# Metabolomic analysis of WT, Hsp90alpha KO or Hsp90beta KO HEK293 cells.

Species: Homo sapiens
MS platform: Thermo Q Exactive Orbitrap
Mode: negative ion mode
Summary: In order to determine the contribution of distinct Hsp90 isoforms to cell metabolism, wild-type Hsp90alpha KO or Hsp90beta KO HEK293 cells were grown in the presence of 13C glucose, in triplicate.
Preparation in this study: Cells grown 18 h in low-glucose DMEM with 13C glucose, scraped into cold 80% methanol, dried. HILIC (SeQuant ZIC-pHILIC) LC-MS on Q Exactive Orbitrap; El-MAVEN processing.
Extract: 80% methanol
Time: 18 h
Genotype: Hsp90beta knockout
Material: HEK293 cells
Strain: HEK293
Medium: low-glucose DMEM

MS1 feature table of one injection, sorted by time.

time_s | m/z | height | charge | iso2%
607 | 472.013 | 5.5e4 | - | -
607 | 755.148 | 4.9e4 | - | -
607 | 170.046 | 4.8e4 | - | -
607 | 135.895 | 4.0e4 | - | -
608 | 896.096 | 1.0e5 | - | -
608 | 192.051 | 6.5e4 | - | -
608 | 292.059 | 6.4e4 | - | -
608 | 212.075 | 6.3e4 | - | -
608 | 137.987 | 5.7e4 | - | -
608 | 195.051 | 5.1e4 | - | -
608 | 898.092 | 4.1e4 | - | -
608 | 316.009 | 4.0e4 | - | -
609 | 167.021 | 2.2e5 | - | -
609 | 999.135 | 1.9e5 | - | -
609 | 144.030 | 1.7e5 | - | -
609 | 193.082 | 1.7e5 | - | -
609 | 202.072 | 1.5e5 | - | -
609 | 305.064 | 1.5e5 | - | -
609 | 205.082 | 1.4e5 | - | -
609 | 136.892 | 1.3e5 | - | -
609 | 191.020 | 1.1e5 | - | -
609 | 243.099 | 8.5e4 | - | -
609 | 230.103 | 8.1e4 | - | -
609 | 170.997 | 7.2e4 | - | -
609 | 305.045 | 5.3e4 | - | -
610 | 374.037 | 2.3e5 | - | -
610 | 211.001 | 2.3e5 | - | -
610 | 245.114 | 2.3e5 | - | -
610 | 159.066 | 1.3e5 | - | -
610 | 198.017 | 1.3e5 | - | -
610 | 250.020 | 1.2e5 | - | -
610 | 222.047 | 1.2e5 | - | -
610 | 148.071 | 1.1e5 | - | -
610 | 190.072 | 1.1e5 | - | -
610 | 291.131 | 7.9e4 | - | -
610 | 89.026 | 6.2e4 | - | -
610 | 772.078 | 3.4e4 | - | -
611 | 347.103 | 2.7e5 | - | -
611 | 168.036 | 2.5e5 | - | -
611 | 161.981 | 1.8e5 | - | -
